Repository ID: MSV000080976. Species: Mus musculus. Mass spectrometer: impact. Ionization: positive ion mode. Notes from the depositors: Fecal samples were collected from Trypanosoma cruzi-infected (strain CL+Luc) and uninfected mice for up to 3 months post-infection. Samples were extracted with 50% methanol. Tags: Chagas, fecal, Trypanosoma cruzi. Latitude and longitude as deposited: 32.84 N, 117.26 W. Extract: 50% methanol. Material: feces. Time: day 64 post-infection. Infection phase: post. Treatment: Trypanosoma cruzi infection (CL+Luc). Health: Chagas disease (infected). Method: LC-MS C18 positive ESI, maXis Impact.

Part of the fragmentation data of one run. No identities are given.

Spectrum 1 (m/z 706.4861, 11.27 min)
large:
438.292	467.313	686.805	687.139	687.473	706.486
small:
117.098	380.251	389.253	409.269	447.294	496.332	496.834	505.336	525.352	554.374	563.377	621.419	679.459	687.809	703.227	703.478

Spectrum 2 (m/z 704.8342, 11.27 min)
large:
389.254	409.270	447.294	505.336	621.420	679.464	686.805	687.139	687.474	701.481	701.815	702.149	702.484	702.816	703.227
small:
117.097	175.139	380.247	438.290	467.312	496.331	563.379

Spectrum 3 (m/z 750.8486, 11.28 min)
large:
750.848
small:
117.098	157.128	388.247	389.254	409.273	417.268	438.292	446.290	447.292	467.313	475.310	496.330	504.330	505.339	533.352	554.376	562.373	563.377	621.418	679.461	737.502

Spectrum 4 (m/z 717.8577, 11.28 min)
large:
117.097	175.138	389.254	402.263	409.271	431.282	433.280	438.291	447.296	460.303	467.311	489.324	491.322	496.331	505.337	518.346	547.364	563.375	607.405	621.418	665.445	679.460

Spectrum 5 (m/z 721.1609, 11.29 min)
large:
721.161
small:
117.097	380.249	389.253	402.263	409.270	431.282	433.280	438.291	447.295	460.302	467.311	489.323	491.321	496.331	505.335	518.344	563.376	607.403	621.420	665.445	679.460

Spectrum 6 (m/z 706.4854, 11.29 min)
large:
686.805	687.139	706.485
small:
117.097	175.138	380.249	389.254	409.270	438.290	438.792	447.294	467.311	467.812	496.332	496.834	505.337	525.351	554.373	563.376	621.417	679.459	687.473

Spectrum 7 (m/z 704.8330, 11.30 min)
large:
117.097	175.138	380.248	389.254	409.269	438.291	447.295	467.312	496.332	505.336	525.354	563.377	621.419	679.462	686.804	687.138	687.473	701.480	701.814	702.149	702.484	703.223

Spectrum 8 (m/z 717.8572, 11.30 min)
large:
117.097	175.138	373.240	380.250	389.253	402.261	409.268	431.282	433.279	438.291	447.294	460.304	467.310	489.323	491.321	496.332	505.335	518.346	563.377	621.418	665.445	679.462

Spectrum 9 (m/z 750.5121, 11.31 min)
large:
750.513
small:
99.087	117.097	175.138	380.250	389.253	409.267	417.266	438.291	446.286	447.295	475.308	504.330	505.334	533.348	562.371	563.381	621.420	679.461	706.153	706.484	737.504

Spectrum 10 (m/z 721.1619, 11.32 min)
large:
721.162
small:
117.097	373.240	380.249	389.253	402.261	409.268	431.282	433.280	438.291	447.296	460.303	467.310	489.325	491.321	496.331	505.335	518.345	563.378	621.419	665.445	679.461

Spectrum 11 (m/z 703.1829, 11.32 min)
large:
117.097	175.138	186.130	233.179	380.249	389.253	409.270	409.772	438.290	438.792	447.294	467.312	467.812	496.332	496.833	505.335	525.352	554.375	563.377	621.420	679.460	701.480

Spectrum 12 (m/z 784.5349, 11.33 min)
large:
784.536
small:
117.097	157.129	175.138	380.248	409.269	410.261	438.289	439.280	447.294	467.312	468.303	496.331	497.323	505.337	526.345	555.368	563.376	584.382	679.463	735.839	737.503

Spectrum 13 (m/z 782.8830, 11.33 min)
large:
117.097	157.128	175.138	233.179	389.253	410.259	438.290	447.295	467.313	468.301	496.330	497.319	505.337	526.343	563.376	584.384	621.419	735.505	737.499	739.485	779.527	779.867

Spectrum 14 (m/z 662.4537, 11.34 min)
large:
117.096	157.128	226.955	367.226	395.257	402.262	409.270	438.295	447.285	461.301	467.310	475.301	496.333	497.332	511.334	554.372	563.371	583.392	621.417	659.938	660.194	660.441

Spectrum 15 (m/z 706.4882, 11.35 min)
large:
706.488
small:
117.098	175.139	380.250	389.254	409.270	409.773	438.292	438.794	447.296	467.312	467.814	496.333	496.836	505.338	525.354	525.856	554.375	563.379	621.421	679.464	680.466

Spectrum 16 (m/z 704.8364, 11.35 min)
large:
117.098	175.138	380.250	389.255	409.272	409.774	438.292	438.793	447.296	467.313	467.815	496.333	496.835	505.337	525.354	554.375	563.380	621.420	679.462	680.466	701.817	702.149

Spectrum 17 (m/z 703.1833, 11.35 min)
large:
117.098	175.138	186.130	233.181	351.230	380.250	389.255	409.271	438.292	438.793	447.295	467.313	467.814	496.333	496.836	505.338	525.353	554.376	563.380	621.421	679.464	701.481

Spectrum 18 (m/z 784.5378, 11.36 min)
large:
784.538
small:
117.098	157.128	175.139	389.254	409.270	410.262	438.289	439.284	447.294	467.312	468.305	496.332	497.323	505.338	526.342	555.367	621.419	679.459	681.444	737.504	739.487

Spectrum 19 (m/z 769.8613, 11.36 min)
large:
769.862
small:
99.088	117.097	175.139	389.258	409.268	417.267	438.290	446.289	447.294	467.314	475.308	496.334	504.328	505.337	562.372	621.419	679.463	720.829	721.164	737.505	753.498

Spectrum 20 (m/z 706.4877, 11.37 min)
large:
706.488
small:
117.098	175.139	380.250	389.255	409.271	409.773	438.292	438.794	447.296	467.313	467.814	496.333	496.834	505.338	525.354	525.856	554.376	563.379	621.421	679.463	680.465

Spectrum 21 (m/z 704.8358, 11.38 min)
large:
117.098	175.139	186.130	380.250	389.254	409.271	409.772	438.292	438.792	447.296	467.313	467.813	496.333	496.835	505.338	525.354	554.374	563.379	621.421	622.425	679.463	680.466

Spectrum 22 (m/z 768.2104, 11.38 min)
large:
117.097	157.128	175.139	405.248	409.274	438.294	447.296	467.314	475.309	505.335	533.351	562.373	563.380	621.420	679.460	720.831	721.164	721.497	737.504	764.855	765.190	765.527

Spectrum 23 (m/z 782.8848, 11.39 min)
large:
99.087	115.081	117.098	157.128	175.138	233.180	389.254	410.262	438.293	439.281	447.292	467.309	468.301	496.330	497.321	526.345	555.365	621.420	679.461	681.442	737.505	739.484

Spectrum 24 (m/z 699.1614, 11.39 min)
large:
115.082	117.097	157.129	175.138	186.130	233.179	380.251	389.254	409.271	438.292	438.795	447.297	467.312	467.814	496.335	505.336	525.353	554.375	563.379	621.422	679.463	680.467

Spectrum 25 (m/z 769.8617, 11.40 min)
large:
769.861
small:
99.088	117.098	175.139	388.246	389.254	409.270	417.269	438.291	446.289	447.296	475.311	496.332	504.331	505.335	533.353	562.373	563.378	621.417	679.462	695.455	737.499

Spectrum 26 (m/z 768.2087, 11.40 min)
large:
99.087	117.097	175.138	388.247	389.253	405.248	417.267	438.294	446.287	447.295	463.289	475.307	504.332	505.336	533.349	563.378	621.419	679.461	721.161	737.502	753.501	765.191

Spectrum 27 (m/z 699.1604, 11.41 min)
large:
115.082	117.097	157.127	175.138	186.130	233.180	313.202	351.228	380.250	389.253	409.270	438.291	447.295	467.312	467.815	496.333	505.336	525.353	554.374	563.378	621.419	679.462

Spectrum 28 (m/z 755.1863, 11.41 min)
large:
706.487	755.186
small:
99.087	117.097	409.270	424.275	438.290	447.295	453.295	467.311	482.316	496.332	511.338	540.357	621.417	679.460	706.153	706.822	709.473	735.501	735.837	737.500

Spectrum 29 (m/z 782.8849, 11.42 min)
large:
99.087	115.082	117.098	157.128	175.138	438.292	439.281	447.292	449.272	467.313	468.301	497.325	525.351	526.343	555.365	563.382	584.386	621.420	679.461	706.483	737.502	739.486

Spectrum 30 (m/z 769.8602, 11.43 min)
large:
769.860
small:
99.087	117.097	175.137	388.245	409.270	417.268	438.291	446.289	447.294	467.310	475.306	496.334	504.330	505.336	525.355	533.349	562.372	621.423	679.460	737.503	753.497

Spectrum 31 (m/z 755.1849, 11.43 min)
large:
706.487	755.185
small:
117.097	175.137	389.253	395.253	409.269	424.275	438.291	447.294	453.296	467.311	477.305	482.317	505.334	511.337	540.358	679.462	706.152	706.821	709.472	737.503

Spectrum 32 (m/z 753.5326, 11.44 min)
large:
117.097	175.137	424.276	438.289	447.292	453.295	467.310	482.315	496.333	505.336	511.336	540.358	621.420	651.428	679.460	706.152	706.486	706.820	709.471	737.501	750.510	750.847

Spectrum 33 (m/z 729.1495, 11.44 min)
large:
706.152	706.486	706.821	707.154	707.490	725.497	725.832	726.167
small:
707.821	711.224	726.504	727.482

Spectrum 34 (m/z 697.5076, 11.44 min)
large:
99.087	117.097	157.128	175.138	186.129	233.180	351.227	380.248	389.253	409.270	438.289	438.794	447.294	467.311	496.332	496.833	505.335	525.351	554.373	563.375	621.420	679.457

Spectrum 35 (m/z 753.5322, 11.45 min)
large:
117.098	157.127	175.138	395.253	409.270	424.274	438.291	447.294	453.297	467.314	482.315	505.337	511.341	540.358	563.377	593.388	679.462	706.152	706.487	706.824	737.504	750.512

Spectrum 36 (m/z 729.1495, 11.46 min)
large:
706.152	706.487	706.820	707.155	707.489	725.498	725.834	726.166	726.501
small:
707.827	726.833	727.478

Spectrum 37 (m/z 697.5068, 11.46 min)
large:
117.097	175.139	233.179	313.202	371.244	380.250	389.252	409.270	409.774	438.291	447.295	467.313	467.812	496.333	496.835	505.337	525.353	554.374	563.379	621.419	679.463	695.232

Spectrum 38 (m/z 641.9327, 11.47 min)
large:
640.408	641.932
small:
117.097	380.251	389.245	409.273	409.773	439.282	447.287	460.302	467.310	467.812	476.299	496.334	505.336	518.353	525.349	525.856	554.375	554.877	563.379	621.413

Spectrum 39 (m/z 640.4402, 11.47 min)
large:
133.092	175.137	360.213	380.245	407.235	418.263	438.288	438.791	447.296	453.294	460.803	467.306	467.813	489.317	496.330	547.361	554.878	563.374	581.354	583.396	592.382	621.411

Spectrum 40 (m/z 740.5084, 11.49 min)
large:
720.825	721.159	721.495	740.508
small:
117.097	157.129	175.137	389.253	409.269	431.282	433.278	438.290	447.293	460.307	467.310	489.324	496.332	505.335	621.419	679.459	721.828	737.504

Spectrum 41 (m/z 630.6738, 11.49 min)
large:
630.673
small:
90.984	117.097	158.967	226.956	381.240	389.246	395.252	409.267	425.266	433.278	438.295	475.306	489.323	496.334	518.342	541.351	547.359	548.354	554.378	609.370	628.759

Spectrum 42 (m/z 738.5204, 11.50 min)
large:
117.097	175.137	233.181	409.271	433.279	438.290	447.292	460.304	467.309	489.322	505.335	518.348	525.351	621.420	679.461	720.830	721.163	723.489	735.503	735.837	736.173	736.503

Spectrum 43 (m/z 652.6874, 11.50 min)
large:
652.686
small:
117.098	175.138	233.179	371.244	373.240	389.254	409.272	431.280	438.288	438.789	447.289	467.312	469.301	496.324	496.834	504.324	525.357	554.367	583.391	614.896	649.419

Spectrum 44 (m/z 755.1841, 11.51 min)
large:
755.183
small:
117.097	380.250	395.253	409.270	424.274	438.290	447.295	453.295	467.310	477.305	482.316	496.331	511.336	540.358	621.417	651.428	679.458	706.151	706.485	709.470	737.503

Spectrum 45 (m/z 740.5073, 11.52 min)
large:
740.508
small:
117.097	373.239	389.254	402.262	409.267	431.281	433.279	438.290	460.304	467.309	489.325	496.334	518.344	563.381	621.421	679.461	720.823	721.162	721.498	723.488	737.500

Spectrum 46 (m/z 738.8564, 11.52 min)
large:
117.097	175.138	373.242	380.250	389.252	402.262	409.268	431.282	438.290	447.293	460.303	467.309	489.321	491.318	505.335	665.448	679.460	720.830	735.500	735.838	736.169	736.497

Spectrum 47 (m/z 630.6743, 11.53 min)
large:
630.673
small:
158.968	226.955	363.203	373.238	409.266	425.265	431.288	438.287	447.293	453.293	467.314	467.809	490.328	496.321	518.346	525.345	547.367	554.372	583.394	599.379	629.098

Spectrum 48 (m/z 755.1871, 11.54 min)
large:
755.187
small:
117.097	175.139	389.255	395.255	409.270	424.278	438.291	447.297	453.296	467.312	482.317	496.334	511.340	540.360	563.379	651.431	679.463	706.154	706.489	709.473	737.506

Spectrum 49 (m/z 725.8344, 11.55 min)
large:
706.153	706.489	706.823	707.157	725.836
small:
117.097	175.138	380.252	389.254	409.272	438.291	447.295	467.310	467.815	496.333	496.839	505.337	525.355	554.378	563.380	621.419	679.463

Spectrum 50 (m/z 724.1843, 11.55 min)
large:
467.311	706.156	706.488	706.825	720.828	721.163	721.498	721.833	722.167
small:
117.097	380.250	389.254	409.270	438.292	447.295	496.333	505.338	525.355	621.422	679.462	722.233	722.488

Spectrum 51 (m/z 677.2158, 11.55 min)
large:
117.098	133.092	157.129	395.260	431.287	438.293	439.284	467.305	468.300	496.329	497.324	504.334	505.313	525.357	554.365	584.387	621.415	674.455	674.701	674.954	675.442	677.216

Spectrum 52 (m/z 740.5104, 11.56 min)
large:
740.510
small:
117.097	175.138	389.254	402.261	409.272	431.284	433.279	438.293	447.296	460.303	467.312	489.326	496.332	505.336	518.346	525.352	547.365	665.448	679.462	723.488	737.501

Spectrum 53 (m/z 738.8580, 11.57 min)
large:
117.097	175.138	380.251	389.254	402.261	409.271	431.283	433.279	438.293	447.296	460.304	467.313	489.324	491.321	496.333	505.337	518.346	525.354	563.379	665.447	679.462	723.488

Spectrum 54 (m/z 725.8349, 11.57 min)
large:
706.152	706.488	706.822	725.835
small:
117.097	380.249	389.253	409.272	438.293	438.792	447.295	467.313	467.814	496.334	496.834	505.335	525.355	554.373	563.378	621.418	679.462	707.156

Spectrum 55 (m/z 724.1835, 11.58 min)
large:
117.097	175.138	380.249	389.252	409.271	438.291	447.295	467.313	496.332	505.335	525.352	554.375	563.379	621.422	679.463	706.154	706.485	706.820	720.829	721.163	721.497	721.833

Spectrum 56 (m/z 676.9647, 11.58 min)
large:
99.088	117.098	175.139	381.242	409.272	410.261	431.287	438.296	439.285	467.305	496.330	505.333	525.349	554.380	584.388	620.410	656.441	674.446	674.704	674.956	675.448	676.965

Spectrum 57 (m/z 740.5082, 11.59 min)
large:
740.509
small:
117.097	402.261	409.269	431.283	433.279	438.290	447.295	460.303	467.311	489.323	491.320	496.332	505.336	518.344	547.364	563.377	621.416	665.444	679.460	723.487	737.502

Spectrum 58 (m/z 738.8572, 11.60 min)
large:
117.097	175.138	389.254	402.263	409.270	431.282	433.277	438.290	447.295	460.302	467.311	489.323	496.335	505.335	518.346	563.376	621.419	665.446	679.460	723.486	736.741	736.994

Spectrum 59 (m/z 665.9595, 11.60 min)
large:
117.097	175.139	226.954	388.249	395.251	409.266	417.270	438.288	439.285	447.295	453.296	467.311	475.310	496.332	519.334	526.344	554.377	663.449	663.698	663.947	664.192	665.953

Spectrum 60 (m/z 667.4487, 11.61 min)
large:
667.449
small:
117.096	226.955	380.248	388.242	417.266	438.290	447.294	467.307	467.814	475.311	482.317	496.331	497.322	504.328	525.349	554.376	554.875	562.366	583.388	621.420	663.937
